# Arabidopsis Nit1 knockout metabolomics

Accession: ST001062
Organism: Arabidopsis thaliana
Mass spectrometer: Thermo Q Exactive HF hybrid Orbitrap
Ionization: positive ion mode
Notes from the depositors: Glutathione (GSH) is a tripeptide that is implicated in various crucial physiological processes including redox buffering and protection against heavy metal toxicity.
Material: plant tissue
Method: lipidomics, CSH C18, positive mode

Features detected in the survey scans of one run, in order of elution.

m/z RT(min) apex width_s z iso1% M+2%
223.1303 6.17 6.5e5 4 - - -
894.0312 6.17 6.2e5 4 - - -
1090.7173 6.17 5.9e5 5 - - -
937.5304 6.17 5.8e5 2 1 71 -
878.5209 6.17 5.7e5 2 - - -
1088.7055 6.17 4.4e5 5 - - -
1008.6805 6.17 9.7e5 4 1 98 57
908.5271 6.17 5.1e5 3 - - -
894.6505 6.19 2.0e6 6 - - -
927.1040 6.19 5.3e5 3 - - -
895.6274 6.21 6.4e5 2 - - -
838.6572 6.22 4.7e6 5 1 50 15
751.5513 6.22 2.7e6 4 1 44 13
522.5980 6.22 2.1e6 4 1 33 -
852.6711 6.22 1.0e6 4 1 78 -
568.4280 6.22 6.9e5 4 - - -
1089.7084 6.22 4.4e5 2 - - -
796.6083 6.23 5.7e5 4 - - -
915.5255 6.25 3.2e6 4 1 69 40
870.6223 6.25 1.2e6 4 1 49 -
690.5085 6.25 5.2e5 12 - - -
448.8412 6.25 7.8e5 2 2 36 -
214.1056 6.25 5.2e5 22 - - -
748.6160 6.26 5.8e5 3 - - -
896.6736 6.26 5.6e5 5 1 72 -
939.5492 6.27 2.7e6 4 1 73 38
746.5708 6.27 1.2e6 3 1 50 14
543.4932 6.27 1.1e6 3 1 46 16
552.4329 6.27 9.5e5 6 - - -
203.1797 6.27 9.4e5 3 - - -
826.6781 6.27 9.4e5 3 1 45 22
800.6606 6.27 8.7e5 4 1 50 -
766.6522 6.27 7.5e5 3 1 52 -
475.4305 6.27 6.7e5 3 1 30 -
271.2425 6.27 6.1e5 7 - - -
553.4373 6.27 5.7e5 5 1 14 -
339.3054 6.27 5.2e5 3 - - -
714.6564 6.27 5.2e5 3 1 42 -
407.3677 6.27 4.5e5 4 1 41 -
866.5894 6.28 7.2e5 6 1 59 -
812.6942 6.28 5.2e5 5 1 70 31
353.3207 6.28 4.8e5 3 1 19 -
760.6989 6.28 1.7e6 4 1 70 18
810.6016 6.28 8.9e5 4 1 56 -
759.6772 6.28 5.9e5 6 - - -
217.1952 6.28 5.6e5 5 - - -
848.6601 6.28 4.8e5 3 1 54 -
789.6168 6.29 2.5e6 5 1 56 -
907.5345 6.29 2.0e6 4 1 59 23
822.6448 6.29 4.7e5 3 1 50 -
552.5148 6.30 8.5e5 4 1 43 -
575.5041 6.32 2.8e6 3 1 40 10
313.2740 6.32 2.0e6 4 1 24 -
848.2729 6.32 6.4e5 3 1 69 59
782.6462 6.32 6.2e5 4 1 56 -
152.6324 6.32 5.7e5 3 - - -
638.5735 6.33 2.5e6 4 1 45 13
337.2741 6.33 1.8e6 3 1 22 -
631.4708 6.33 1.5e6 3 1 36 7
867.5430 6.33 8.9e5 4 1 76 27
593.5150 6.33 8.1e5 3 1 43 -
753.6198 6.33 7.5e5 6 1 59 11
673.4560 6.33 4.7e5 4 1 34 35
931.5960 6.35 5.4e5 3 1 65 28
600.5211 6.35 4.5e5 3 - - -
301.1414 6.37 4.1e6 7 1 20 2
413.2667 6.38 9.1e5 7 1 26 -
636.5568 6.39 4.0e6 5 1 43 -
641.5123 6.39 2.5e6 4 1 52 10
878.6702 6.40 1.7e6 4 1 61 16
856.6885 6.40 1.5e6 6 1 50 21
852.6550 6.41 2.8e6 3 1 56 14
794.5686 6.41 2.7e6 3 1 41 12
830.6731 6.41 2.3e6 4 1 48 17
866.6649 6.41 8.8e5 3 1 47 -
798.6017 6.41 6.8e5 3 1 37 -
407.3678 6.41 6.7e5 5 1 39 -
887.5684 6.41 6.7e5 3 - - -
816.5500 6.41 6.2e5 3 1 52 -
578.5305 6.41 4.7e5 7 1 43 -
442.4048 6.42 2.8e6 4 1 37 8
748.6611 6.42 2.2e6 4 1 52 23
840.6495 6.42 1.9e6 3 1 51 14
892.6092 6.42 7.7e5 3 - - -
753.6185 6.42 6.8e5 3 - - -
754.6211 6.42 5.4e5 3 1 28 -
892.5697 6.42 4.6e5 2 - - -
663.4545 6.42 4.5e5 16 1 46 -
545.5090 6.44 4.0e6 4 1 42 10
891.5653 6.44 1.3e6 4 - - -
870.6231 6.45 3.9e6 6 1 52 16
339.3052 6.45 5.1e5 4 - - -
565.5674 6.46 5.1e5 4 - - -
552.5146 6.47 1.1e6 3 1 44 -
223.3817 6.48 1.1e6 3 2 37 -
223.6323 6.48 8.6e5 3 - - -
980.6482 6.48 8.4e5 4 1 94 52
209.0811 6.48 7.3e5 5 - - -
223.3888 6.48 7.3e5 3 2 36 -
223.6393 6.48 5.5e5 3 - - -
